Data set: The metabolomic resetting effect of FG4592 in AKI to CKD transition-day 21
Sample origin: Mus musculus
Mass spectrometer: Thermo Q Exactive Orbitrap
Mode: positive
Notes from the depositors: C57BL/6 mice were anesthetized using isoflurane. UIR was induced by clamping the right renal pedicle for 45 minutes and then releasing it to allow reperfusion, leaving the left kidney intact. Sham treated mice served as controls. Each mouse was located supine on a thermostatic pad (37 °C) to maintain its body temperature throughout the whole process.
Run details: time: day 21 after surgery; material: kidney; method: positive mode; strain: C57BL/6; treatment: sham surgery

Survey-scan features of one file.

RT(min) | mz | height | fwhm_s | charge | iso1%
10.74 | 799.0 | 3.9e5 | 21 | - | -
10.74 | 119.1 | 3.0e5 | 24 | - | -
10.74 | 316.3 | 2.5e5 | 18 | - | -
10.76 | 193.1 | 6.1e5 | 6 | - | -
10.76 | 256.3 | 3.0e5 | 21 | 1 | 27
10.76 | 128.1 | 2.7e5 | 10 | - | -
10.76 | 172.1 | 2.6e5 | 21 | - | -
10.79 | 200.0 | 9.2e5 | 14 | - | -
10.79 | 112.0 | 6.3e5 | 6 | - | -
10.81 | 284.3 | 8.7e5 | 21 | - | -
10.81 | 211.2 | 3.0e5 | 6 | - | -
10.81 | 976.3 | 2.7e5 | 29 | - | -
10.81 | 392.3 | 2.4e5 | 114 | - | -
10.81 | 133.1 | 2.4e5 | 20 | - | -
10.84 | 101.1 | 1.9e6 | 11 | - | -
10.84 | 166.1 | 1.2e6 | 33 | - | -
10.84 | 112.0 | 7.3e5 | 9 | - | -
10.84 | 199.2 | 6.0e5 | 37 | 1 | 14
10.84 | 402.3 | 3.0e5 | 6 | - | -
10.84 | 168.1 | 2.3e5 | 32 | - | -
10.87 | 171.1 | 2.2e6 | 21 | - | -
10.87 | 128.1 | 1.0e6 | 32 | - | -
10.87 | 316.3 | 3.2e5 | 11 | - | -
10.87 | 367.2 | 2.4e5 | 9 | - | -
10.89 | 205.1 | 2.0e6 | 12 | - | -
10.89 | 101.1 | 8.0e5 | 26 | - | -
10.89 | 126.1 | 6.5e5 | 52 | 1 | 15
10.89 | 158.1 | 5.2e5 | 45 | - | -
10.89 | 114.1 | 4.1e5 | 6 | - | -
10.89 | 176.1 | 3.0e5 | 17 | - | -
10.89 | 139.0 | 2.9e5 | 26 | - | -
10.89 | 169.1 | 2.6e5 | 8 | - | -
10.89 | 125.1 | 2.5e5 | 20 | - | -
10.92 | 141.1 | 4.4e5 | 15 | - | -
10.92 | 223.2 | 4.3e5 | 8 | - | -
10.92 | 241.2 | 4.3e5 | 6 | - | -
10.92 | 152.1 | 2.1e5 | 24 | - | -
10.94 | 123.1 | 1.1e6 | 41 | - | -
10.94 | 219.2 | 8.4e5 | 5 | 1 | 14
10.94 | 356.2 | 3.2e5 | 8 | - | -
10.94 | 174.1 | 2.9e5 | 38 | - | -
10.94 | 100.1 | 2.9e5 | 55 | - | -
10.94 | 810.6 | 2.4e5 | 29 | - | -
10.94 | 891.5 | 2.1e5 | 41 | - | -
10.97 | 357.3 | 2.0e6 | 8 | 1 | 28
10.97 | 200.0 | 8.5e5 | 8 | - | -
10.97 | 140.1 | 7.8e5 | 46 | - | -
10.97 | 158.1 | 5.3e5 | 23 | - | -
10.97 | 212.2 | 4.6e5 | 6 | 1 | 18
10.97 | 256.3 | 3.7e5 | 12 | - | -
10.97 | 315.1 | 3.4e5 | 6 | - | -
10.97 | 810.3 | 2.2e5 | 17 | - | -
10.99 | 284.3 | 1.1e6 | 9 | - | -
10.99 | 130.1 | 6.4e5 | 14 | - | -
11.02 | 423.3 | 2.4e6 | 6 | - | -
11.02 | 845.4 | 1.5e6 | 6 | - | -
11.02 | 469.3 | 1.4e6 | 6 | - | -
11.02 | 441.3 | 9.5e5 | 6 | - | -
11.02 | 221.1 | 4.9e5 | 23 | - | -
11.02 | 766.4 | 3.2e5 | 9 | - | -
11.02 | 810.8 | 2.8e5 | 6 | - | -
11.02 | 487.3 | 2.6e5 | 6 | - | -
11.02 | 125.1 | 2.1e5 | 8 | - | -
11.05 | 205.1 | 2.2e6 | 53 | 1 | 13
11.05 | 130.1 | 6.4e5 | 11 | - | -
11.05 | 224.1 | 6.4e5 | 13 | 1 | 16
11.05 | 151.1 | 5.6e5 | 11 | - | -
11.05 | 132.1 | 4.4e5 | 17 | - | -
11.05 | 200.2 | 4.4e5 | 11 | - | -
11.07 | 132.1 | 3.3e6 | 15 | 1 | 7
11.07 | 90.1 | 1.2e6 | 83 | - | -
11.07 | 101.1 | 8.3e5 | 15 | - | -
11.07 | 232.1 | 4.7e5 | 9 | - | -
11.10 | 112.0 | 9.3e5 | 14 | - | -
11.10 | 257.1 | 6.2e5 | 8 | - | -
11.10 | 731.2 | 3.3e5 | 15 | - | -
11.10 | 822.6 | 3.1e5 | 26 | - | -
11.10 | 174.2 | 3.0e5 | 44 | - | -
11.10 | 152.1 | 2.1e5 | 12 | - | -
11.12 | 136.1 | 1.2e6 | 36 | - | -
11.12 | 128.1 | 9.7e5 | 7 | - | -
11.12 | 140.1 | 7.5e5 | 27 | - | -
11.12 | 224.1 | 5.8e5 | 13 | - | -
11.12 | 89.5 | 5.4e5 | 36 | - | -
11.12 | 151.1 | 5.1e5 | 12 | - | -
11.12 | 237.2 | 3.0e5 | 33 | - | -
11.12 | 829.4 | 2.3e5 | 11 | - | -
11.12 | 810.5 | 2.2e5 | 21 | - | -
11.15 | 114.1 | 1.6e6 | 23 | - | -
11.15 | 160.1 | 9.0e5 | 7 | 1 | 14
11.15 | 295.2 | 3.6e5 | 4 | - | -
11.15 | 128.1 | 3.1e5 | 9 | - | -
11.15 | 257.2 | 2.7e5 | 6 | - | -
11.15 | 172.2 | 2.6e5 | 7 | - | -
11.15 | 313.2 | 2.5e5 | 6 | - | -
11.15 | 891.7 | 2.3e5 | 20 | - | -
11.15 | 152.1 | 2.2e5 | 15 | - | -
11.17 | 810.6 | 2.6e5 | 18 | - | -
11.20 | 88.1 | 5.3e5 | 118 | - | -
11.20 | 193.1 | 3.6e5 | 4 | - | -
11.20 | 187.1 | 3.1e5 | 36 | - | -
11.20 | 940.1 | 2.8e5 | 21 | - | -
11.20 | 939.6 | 2.3e5 | 20 | - | -
11.22 | 137.0 | 2.1e6 | 50 | 1 | 15
11.22 | 116.1 | 2.0e6 | 98 | - | -
11.22 | 136.1 | 1.1e6 | 6 | 1 | 17
11.22 | 123.1 | 8.8e5 | 10 | - | -
11.22 | 248.2 | 6.1e5 | 5 | - | -
11.22 | 199.2 | 5.8e5 | 34 | - | -
11.22 | 110.5 | 5.7e5 | 97 | - | -
11.22 | 107.1 | 5.0e5 | 55 | - | -
11.22 | 268.2 | 3.2e5 | 9 | - | -
11.22 | 939.8 | 3.1e5 | 18 | - | -
11.22 | 731.3 | 2.6e5 | 13 | - | -
11.25 | 171.1 | 2.3e6 | 6 | - | -
11.25 | 331.2 | 2.1e6 | 8 | 1 | 22
11.25 | 166.1 | 1.3e6 | 9 | 1 | 17
11.25 | 101.1 | 9.5e5 | 15 | - | -
11.25 | 939.9 | 3.4e5 | 20 | - | -
11.25 | 173.0 | 3.1e5 | 308 | - | -
11.25 | 822.9 | 2.5e5 | 17 | - | -
11.25 | 186.1 | 2.5e5 | 283 | - | -
11.25 | 219.2 | 2.2e5 | 15 | - | -
11.25 | 822.2 | 2.1e5 | 9 | 1 | 54
11.27 | 128.1 | 1.0e6 | 21 | - | -
11.27 | 127.0 | 8.2e5 | 23 | - | -
11.27 | 130.1 | 7.2e5 | 27 | - | -
11.27 | 194.1 | 6.8e5 | 5 | 1 | 17
11.30 | 202.2 | 2.0e6 | 5 | 1 | 13
11.30 | 290.3 | 1.2e6 | 6 | - | -
11.30 | 158.1 | 4.9e5 | 23 | - | -
11.30 | 144.1 | 4.6e5 | 8 | - | -
11.30 | 121.0 | 4.1e5 | 26 | - | -
11.30 | 822.7 | 3.3e5 | 33 | - | -
11.30 | 822.8 | 3.2e5 | 17 | - | -
11.30 | 940.2 | 2.4e5 | 9 | - | -
11.32 | 132.1 | 3.1e6 | 8 | - | -
11.32 | 136.0 | 6.4e5 | 460 | - | -
11.32 | 169.1 | 4.8e5 | 6 | - | -
11.32 | 206.1 | 3.5e5 | 12 | - | -
11.32 | 822.4 | 2.9e5 | 32 | - | -
11.32 | 940.3 | 2.1e5 | 23 | - | -
11.35 | 112.0 | 1.2e6 | 23 | - | -
11.35 | 169.1 | 6.4e5 | 6 | - | -
11.35 | 141.1 | 4.5e5 | 26 | - | -
11.35 | 237.2 | 2.6e5 | 11 | - | -
11.37 | 123.1 | 1.0e6 | 11 | 1 | 8
11.37 | 131.1 | 5.1e5 | 20 | - | -
11.37 | 150.1 | 4.4e5 | 31 | - | -
11.37 | 178.1 | 2.5e5 | 9 | - | -
11.37 | 152.1 | 2.4e5 | 50 | - | -
11.40 | 132.1 | 3.2e6 | 21 | 1 | 7
11.40 | 104.1 | 1.4e6 | 130 | - | -
11.40 | 112.0 | 1.2e6 | 6 | - | -
11.40 | 136.1 | 1.2e6 | 17 | - | -
11.40 | 194.1 | 7.0e5 | 18 | - | -
11.40 | 114.1 | 4.8e5 | 14 | - | -
11.40 | 128.1 | 3.3e5 | 15 | - | -
11.40 | 335.2 | 3.3e5 | 5 | - | -
11.40 | 168.1 | 2.0e5 | 30 | - | -
11.43 | 334.3 | 3.3e6 | 6 | 1 | 20
11.43 | 144.1 | 1.3e6 | 73 | - | -
11.43 | 119.1 | 4.1e5 | 40 | - | -
11.43 | 129.1 | 3.7e5 | 50 | - | -
11.43 | 356.3 | 3.0e5 | 6 | - | -
11.43 | 206.1 | 2.6e5 | 6 | - | -
11.45 | 101.1 | 2.0e6 | 29 | - | -
11.45 | 306.2 | 1.8e6 | 6 | - | -
11.45 | 286.2 | 9.0e5 | 6 | - | -
11.45 | 224.1 | 5.6e5 | 11 | - | -
11.45 | 822.3 | 3.0e5 | 24 | - | -
11.45 | 187.1 | 3.0e5 | 14 | - | -
11.45 | 731.2 | 2.4e5 | 21 | - | -
11.45 | 891.5 | 2.1e5 | 11 | - | -
11.48 | 312.2 | 1.7e6 | 7 | 1 | 16
11.48 | 156.1 | 3.4e5 | 17 | - | -
11.48 | 237.2 | 3.2e5 | 14 | - | -
11.48 | 169.1 | 2.4e5 | 18 | - | -
11.50 | 200.0 | 9.0e5 | 20 | 1 | 10
11.50 | 155.1 | 8.5e5 | 7 | - | -
11.50 | 244.2 | 3.4e5 | 7 | - | -
11.50 | 228.1 | 3.2e5 | 7 | - | -
11.50 | 416.3 | 2.1e5 | 21 | - | -
11.53 | 123.1 | 1.1e6 | 24 | - | -
11.53 | 128.1 | 1.1e6 | 26 | - | -
11.53 | 193.1 | 4.4e5 | 9 | - | -
11.53 | 128.1 | 3.2e5 | 6 | - | -
11.53 | 174.1 | 3.1e5 | 36 | - | -
11.53 | 139.1 | 2.8e5 | 21 | - | -
11.55 | 136.1 | 1.2e6 | 12 | 1 | 17
11.55 | 140.1 | 8.9e5 | 6 | - | -
11.55 | 129.1 | 5.3e5 | 15 | - | -
11.57 | 171.1 | 2.2e6 | 4 | - | -
11.57 | 199.2 | 6.9e5 | 47 | - | -
11.57 | 130.1 | 6.6e5 | 6 | - | -
11.57 | 111.1 | 6.1e5 | 72 | - | -
11.57 | 174.2 | 3.4e5 | 18 | - | -
11.57 | 304.3 | 3.1e5 | 4 | - | -
11.57 | 206.1 | 2.8e5 | 9 | - | -
11.57 | 169.1 | 2.6e5 | 15 | - | -
